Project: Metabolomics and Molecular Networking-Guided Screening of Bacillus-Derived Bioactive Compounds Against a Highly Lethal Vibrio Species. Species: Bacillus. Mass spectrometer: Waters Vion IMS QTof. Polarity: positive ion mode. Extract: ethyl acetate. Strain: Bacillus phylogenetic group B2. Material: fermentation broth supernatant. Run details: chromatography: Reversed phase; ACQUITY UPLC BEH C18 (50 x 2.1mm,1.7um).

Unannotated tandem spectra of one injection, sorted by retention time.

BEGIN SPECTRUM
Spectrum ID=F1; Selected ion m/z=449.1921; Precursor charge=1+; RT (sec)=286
159.045(49),
215.108(90),
232.134(100),
412.136(88),
447.293(53)
END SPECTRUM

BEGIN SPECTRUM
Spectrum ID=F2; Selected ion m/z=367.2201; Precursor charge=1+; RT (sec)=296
249.117(100)
END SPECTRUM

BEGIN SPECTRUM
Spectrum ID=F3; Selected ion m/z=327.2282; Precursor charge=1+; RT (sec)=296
249.117(100)
END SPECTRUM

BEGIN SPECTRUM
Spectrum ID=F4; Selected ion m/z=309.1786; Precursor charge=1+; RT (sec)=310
131.050(30),
149.060(29),
159.045(100),
176.072(22),
216.960(25)
END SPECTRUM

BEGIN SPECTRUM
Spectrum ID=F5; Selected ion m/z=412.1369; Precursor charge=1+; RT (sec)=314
232.134(100)
END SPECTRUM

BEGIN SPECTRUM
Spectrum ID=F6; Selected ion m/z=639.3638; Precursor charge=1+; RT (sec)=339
224.133(3),
279.193(15),
295.170(86),
301.187(4),
306.169(18),
311.142(17),
323.194(100),
327.166(2),
345.177(45),
350.228(17),
393.334(4),
397.191(9),
464.367(24),
480.348(9),
496.320(4),
522.335(2),
617.355(5)
END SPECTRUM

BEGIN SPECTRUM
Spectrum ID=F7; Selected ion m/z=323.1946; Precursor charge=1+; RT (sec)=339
224.133(3),
279.193(15),
295.170(86),
301.187(4),
306.169(18),
323.194(100)
END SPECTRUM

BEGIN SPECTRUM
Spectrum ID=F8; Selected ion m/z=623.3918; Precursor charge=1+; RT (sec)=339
224.133(3),
279.193(15),
295.170(86),
301.187(4),
306.169(18),
323.194(100),
327.166(2),
345.177(45),
350.228(17),
393.334(4),
464.367(24),
480.348(9),
496.320(4),
522.335(2),
617.355(5)
END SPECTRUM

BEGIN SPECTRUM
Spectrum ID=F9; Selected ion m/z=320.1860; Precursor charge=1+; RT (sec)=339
109.992(11),
208.155(11),
223.138(9),
224.133(93),
236.134(9),
248.133(8),
250.148(39),
266.144(17),
277.159(36),
279.193(37),
295.170(100)
END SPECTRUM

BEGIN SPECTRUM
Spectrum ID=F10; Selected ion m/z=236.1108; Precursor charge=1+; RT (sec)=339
109.992(12),
208.155(11),
223.138(10),
224.133(100)
END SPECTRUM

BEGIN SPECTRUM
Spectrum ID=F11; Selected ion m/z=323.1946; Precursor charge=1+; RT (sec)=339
186.186(14),
208.154(6),
224.133(45),
236.134(6),
250.148(37),
256.165(4),
261.182(4),
266.144(13),
277.159(19),
283.196(5),
295.170(100),
299.163(2),
301.187(41)
END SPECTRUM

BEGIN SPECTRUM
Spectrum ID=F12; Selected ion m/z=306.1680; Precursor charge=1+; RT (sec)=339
186.186(14),
208.154(6),
224.133(45),
236.134(6),
250.148(37),
256.165(4),
261.182(4),
266.144(13),
277.159(19),
283.196(5),
295.170(100),
299.163(2),
301.187(41)
END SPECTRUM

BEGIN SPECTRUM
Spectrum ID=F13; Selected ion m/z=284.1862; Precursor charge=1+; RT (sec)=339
186.186(30),
224.133(100),
248.133(10),
256.165(9),
266.144(30),
277.159(43)
END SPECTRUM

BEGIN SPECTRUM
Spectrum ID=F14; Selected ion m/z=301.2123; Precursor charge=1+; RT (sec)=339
186.186(14),
224.133(45),
248.133(5),
250.148(37),
256.165(4),
266.144(13),
277.159(19),
283.196(5),
295.170(100),
299.163(2)
END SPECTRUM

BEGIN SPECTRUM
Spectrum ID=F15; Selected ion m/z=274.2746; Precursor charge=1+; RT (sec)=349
274.274(100)
END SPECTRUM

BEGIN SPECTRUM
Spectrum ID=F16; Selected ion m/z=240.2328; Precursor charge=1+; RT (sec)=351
240.233(100)
END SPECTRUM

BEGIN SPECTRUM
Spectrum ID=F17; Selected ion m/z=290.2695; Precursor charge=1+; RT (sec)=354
242.249(100)
END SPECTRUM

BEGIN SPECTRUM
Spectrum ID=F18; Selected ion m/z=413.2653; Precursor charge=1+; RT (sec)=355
72.081(7),
186.150(9),
254.137(20),
276.118(5),
300.291(5),
354.189(100)
END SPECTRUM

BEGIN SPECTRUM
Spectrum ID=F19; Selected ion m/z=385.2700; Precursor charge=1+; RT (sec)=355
72.081(7),
186.150(9),
254.137(20),
276.118(5),
300.291(5),
354.189(100)
END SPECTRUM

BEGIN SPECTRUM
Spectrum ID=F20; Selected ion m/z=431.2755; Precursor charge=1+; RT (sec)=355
72.081(7),
186.150(9),
254.137(20),
276.118(5),
300.291(5),
354.189(100)
END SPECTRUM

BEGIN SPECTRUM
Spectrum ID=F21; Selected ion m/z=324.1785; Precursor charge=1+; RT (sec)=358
151.033(100)
END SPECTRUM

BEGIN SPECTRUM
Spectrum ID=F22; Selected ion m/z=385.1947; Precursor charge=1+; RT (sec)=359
151.033(100)
END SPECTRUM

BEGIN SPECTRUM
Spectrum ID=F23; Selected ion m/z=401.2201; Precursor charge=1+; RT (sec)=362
401.221(100)
END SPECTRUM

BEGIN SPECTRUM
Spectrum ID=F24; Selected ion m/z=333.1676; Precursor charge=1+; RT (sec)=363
209.118(100)
END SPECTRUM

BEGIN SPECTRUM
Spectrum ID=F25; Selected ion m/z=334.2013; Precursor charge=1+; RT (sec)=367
222.169(14),
238.149(77),
264.164(43),
280.159(15),
291.175(23),
293.210(31),
309.186(100)
END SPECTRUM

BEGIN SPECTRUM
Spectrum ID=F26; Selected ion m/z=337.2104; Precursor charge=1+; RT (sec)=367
293.210(6),
309.186(62),
320.184(12),
325.159(9),
327.160(4),
337.211(100)
END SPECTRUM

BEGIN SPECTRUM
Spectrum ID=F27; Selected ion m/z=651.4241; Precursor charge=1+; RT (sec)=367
293.210(6),
309.186(62),
320.184(12),
325.159(9),
327.160(4),
337.211(100),
359.192(46),
364.245(10),
492.402(19),
508.379(8),
524.351(2),
645.380(7)
END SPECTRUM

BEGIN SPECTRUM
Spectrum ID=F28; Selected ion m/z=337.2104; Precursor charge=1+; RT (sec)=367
200.201(25),
237.154(6),
238.149(44),
250.150(8),
264.164(39),
275.198(7),
280.160(11),
291.175(14),
309.186(100),
315.203(52)
END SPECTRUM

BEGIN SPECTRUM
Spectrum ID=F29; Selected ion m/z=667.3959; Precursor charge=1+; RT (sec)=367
293.210(6),
309.186(62),
320.184(12),
325.159(9),
327.160(4),
337.211(100),
359.192(46),
364.245(10),
411.207(7),
492.402(19),
508.379(8),
524.351(2),
645.380(7)
END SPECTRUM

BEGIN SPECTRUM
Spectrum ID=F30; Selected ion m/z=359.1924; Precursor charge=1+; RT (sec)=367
200.201(47),
237.154(12),
250.150(16),
264.164(74),
275.198(14),
280.160(22),
293.210(34),
297.210(10),
315.203(100),
341.184(18)
END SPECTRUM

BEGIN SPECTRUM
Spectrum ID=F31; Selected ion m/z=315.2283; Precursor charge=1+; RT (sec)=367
200.201(25),
237.154(6),
238.149(44),
250.150(8),
264.164(39),
280.160(11),
291.175(14),
309.186(100)
END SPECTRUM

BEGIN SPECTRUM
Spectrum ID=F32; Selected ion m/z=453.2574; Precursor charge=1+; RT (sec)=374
240.121(14),
340.174(100),
453.256(20)
END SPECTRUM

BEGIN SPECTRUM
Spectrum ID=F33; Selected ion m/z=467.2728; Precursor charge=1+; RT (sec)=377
254.137(22),
354.189(100),
368.206(17),
467.273(27)
END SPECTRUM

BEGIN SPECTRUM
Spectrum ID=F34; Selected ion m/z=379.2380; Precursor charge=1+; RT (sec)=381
330.280(100)
END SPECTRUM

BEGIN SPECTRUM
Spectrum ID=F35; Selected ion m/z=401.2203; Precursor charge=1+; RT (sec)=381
401.220(100)
END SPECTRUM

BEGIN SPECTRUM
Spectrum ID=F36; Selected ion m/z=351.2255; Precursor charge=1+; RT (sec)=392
214.216(88),
252.164(96),
278.180(53),
323.201(100),
329.220(92)
END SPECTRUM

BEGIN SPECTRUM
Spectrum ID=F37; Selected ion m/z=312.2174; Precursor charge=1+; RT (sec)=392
214.216(91),
252.164(100),
278.180(55)
END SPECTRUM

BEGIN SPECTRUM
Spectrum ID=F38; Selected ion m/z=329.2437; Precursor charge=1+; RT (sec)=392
214.216(88),
243.109(59),
252.164(96),
278.180(53),
323.201(100)
END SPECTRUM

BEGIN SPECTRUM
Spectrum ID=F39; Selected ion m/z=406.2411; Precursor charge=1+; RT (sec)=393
206.087(96),
208.101(64),
225.146(25),
226.110(32),
242.101(17),
252.164(24),
255.140(21),
287.132(17),
305.210(29),
309.204(100),
322.192(18),
323.199(30),
325.197(20),
339.214(20),
353.203(57),
354.189(54),
402.183(32)
END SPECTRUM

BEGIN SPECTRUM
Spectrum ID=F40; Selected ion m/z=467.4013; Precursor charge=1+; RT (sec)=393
72.081(4),
186.150(9),
254.137(20),
276.118(5),
354.189(100)
END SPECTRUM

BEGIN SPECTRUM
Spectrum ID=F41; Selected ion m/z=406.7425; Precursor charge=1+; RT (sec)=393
206.087(96),
208.101(64),
225.146(25),
226.110(32),
242.101(17),
252.164(24),
287.132(17),
305.210(29),
309.204(100),
322.192(18),
323.199(30),
325.197(20),
339.214(20),
353.203(57),
402.183(32)
END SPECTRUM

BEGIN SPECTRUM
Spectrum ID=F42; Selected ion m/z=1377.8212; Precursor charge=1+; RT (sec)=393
427.282(4),
445.290(16),
467.273(100),
489.255(20),
911.545(9),
933.537(38),
949.505(10),
955.521(22)
END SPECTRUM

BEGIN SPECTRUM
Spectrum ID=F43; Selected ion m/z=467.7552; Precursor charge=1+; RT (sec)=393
72.081(4),
186.150(9),
254.137(20),
276.118(5),
354.189(100)
END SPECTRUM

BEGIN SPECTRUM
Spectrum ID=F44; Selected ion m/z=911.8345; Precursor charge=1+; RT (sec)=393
186.150(3),
314.197(3),
354.189(4),
399.286(5),
467.273(100),
483.240(4),
489.255(11)
END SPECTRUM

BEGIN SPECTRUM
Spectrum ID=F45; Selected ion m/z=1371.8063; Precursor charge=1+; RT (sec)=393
186.150(2),
214.144(3),
314.197(3),
354.189(2),
399.286(10),
427.282(4),
445.290(16),
467.273(100),
483.240(4),
489.255(20),
911.545(9),
927.522(22),
933.537(38),
942.487(3),
949.505(10),
955.521(22)
END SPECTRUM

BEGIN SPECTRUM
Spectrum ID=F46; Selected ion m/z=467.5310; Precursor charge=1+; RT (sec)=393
72.081(4),
186.150(9),
254.137(20),
276.118(5),
354.189(100)
END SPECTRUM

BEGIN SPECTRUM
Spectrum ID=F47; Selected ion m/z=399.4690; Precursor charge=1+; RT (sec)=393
72.081(4),
186.150(9),
254.137(20),
276.118(5),
354.189(100)
END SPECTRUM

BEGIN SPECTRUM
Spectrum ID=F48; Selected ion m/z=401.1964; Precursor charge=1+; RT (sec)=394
108.012(100),
136.061(52),
138.024(69),
151.068(53)
END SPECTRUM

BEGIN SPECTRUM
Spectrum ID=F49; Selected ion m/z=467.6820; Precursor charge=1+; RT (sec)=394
72.081(4),
186.150(9),
254.137(20),
276.118(5),
354.189(100)
END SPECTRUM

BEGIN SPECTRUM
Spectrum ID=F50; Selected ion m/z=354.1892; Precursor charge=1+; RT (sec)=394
214.224(56),
243.109(59),
291.268(100)
END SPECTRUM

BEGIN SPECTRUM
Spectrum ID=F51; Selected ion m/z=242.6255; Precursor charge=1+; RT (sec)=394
108.012(100),
136.061(52),
138.024(69),
151.068(53)
END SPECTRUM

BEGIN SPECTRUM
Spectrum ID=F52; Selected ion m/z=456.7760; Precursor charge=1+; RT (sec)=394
110.027(6),
138.024(4),
156.034(61),
186.150(33),
206.087(19),
208.101(12),
225.146(5),
226.110(6),
242.107(100),
252.164(5),
253.139(9),
270.102(86),
291.193(8),
305.210(6),
309.204(20),
311.142(6),
339.137(6),
341.902(4),
353.203(11),
354.189(11),
385.222(6),
402.183(6)
END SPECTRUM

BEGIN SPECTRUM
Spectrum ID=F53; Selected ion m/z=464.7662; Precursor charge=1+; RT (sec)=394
110.027(6),
156.034(61),
186.150(33),
206.087(19),
208.101(12),
225.146(5),
226.110(9),
242.107(100),
252.092(46),
252.164(5),
253.139(9),
270.102(86),
291.193(8),
305.210(6),
309.204(20),
311.142(6),
339.137(6),
353.203(11),
354.189(11),
355.192(5),
385.222(6),
402.183(6)
END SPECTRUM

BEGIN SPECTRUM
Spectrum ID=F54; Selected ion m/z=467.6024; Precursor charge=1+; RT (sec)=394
72.081(4),
186.150(9),
254.137(20),
276.118(5),
354.189(100)
END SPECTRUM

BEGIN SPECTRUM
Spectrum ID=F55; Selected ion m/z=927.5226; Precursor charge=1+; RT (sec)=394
186.150(3),
314.197(3),
354.189(4),
399.286(5),
467.273(100),
483.240(4),
489.255(11),
911.545(6),
927.522(6)
END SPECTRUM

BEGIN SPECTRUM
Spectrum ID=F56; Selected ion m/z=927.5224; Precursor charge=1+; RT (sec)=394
209.070(2),
214.144(7),
243.109(4),
314.197(9),
353.204(14),
391.151(3),
399.286(7),
430.221(3),
464.267(4),
483.240(86),
487.263(3),
491.726(2),
545.215(4),
546.236(2),
672.282(2),
713.355(3),
714.385(2),
716.859(3),
742.381(2),
814.438(4),
911.545(18),
927.522(100)
END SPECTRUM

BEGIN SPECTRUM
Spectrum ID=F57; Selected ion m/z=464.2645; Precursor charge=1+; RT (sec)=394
110.027(6),
156.034(61),
186.150(33),
206.087(19),
208.101(12),
225.146(5),
226.110(9),
242.107(100),
252.092(46),
252.164(5),
253.139(9),
270.102(86),
291.193(8),
305.210(6),
309.204(20),
311.142(6),
339.137(6),
353.203(11),
354.189(11),
355.192(5),
385.222(6),
402.183(6)
END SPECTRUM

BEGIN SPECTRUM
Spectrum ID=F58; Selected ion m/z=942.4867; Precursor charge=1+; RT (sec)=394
186.150(3),
314.197(3),
354.189(4),
399.286(5),
467.273(100),
483.240(4),
489.255(11),
911.545(6),
927.522(6)
END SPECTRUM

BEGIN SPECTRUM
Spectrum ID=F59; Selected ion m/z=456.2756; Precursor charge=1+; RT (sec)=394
110.027(6),
138.024(4),
186.150(33),
206.087(19),
208.101(12),
225.146(5),
226.110(6),
239.086(4),
242.107(100),
252.164(5),
253.139(9),
270.102(86),
291.193(8),
305.210(6),
309.204(20),
311.142(6),
339.137(6),
341.902(4),
353.203(11),
354.189(11),
385.222(6),
402.183(6)
END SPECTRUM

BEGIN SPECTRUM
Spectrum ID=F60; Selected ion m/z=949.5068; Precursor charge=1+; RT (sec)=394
399.286(41),
427.282(9),
445.290(17),
489.255(100),
505.227(3),
516.213(3),
798.458(2),
911.545(53),
933.537(11),
942.487(3),
945.496(6),
949.505(10)
END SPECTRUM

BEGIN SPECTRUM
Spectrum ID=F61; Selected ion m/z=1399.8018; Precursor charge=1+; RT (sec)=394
427.282(11),
445.290(41),
489.255(52),
505.227(3),
911.545(25),
933.537(100),
945.496(2),
949.505(27),
955.521(58)
END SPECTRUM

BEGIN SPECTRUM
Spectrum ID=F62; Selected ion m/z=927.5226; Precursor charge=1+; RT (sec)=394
55.053(5),
72.081(48),
86.097(3),
141.053(2),
155.068(9),
186.150(100),
214.144(4),
236.127(5),
252.092(2),
254.121(3),
270.102(11),
314.197(2),
335.195(2),
355.178(3),
467.224(3),
483.240(53),
483.739(2),
491.253(3),
714.385(3),
927.522(26)
END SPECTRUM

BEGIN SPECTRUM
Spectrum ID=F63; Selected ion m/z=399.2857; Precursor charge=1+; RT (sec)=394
72.081(5),
186.150(59),
214.144(43),
254.137(8),
270.102(2),
314.197(62),
354.189(87),
385.142(2),
399.286(100)
END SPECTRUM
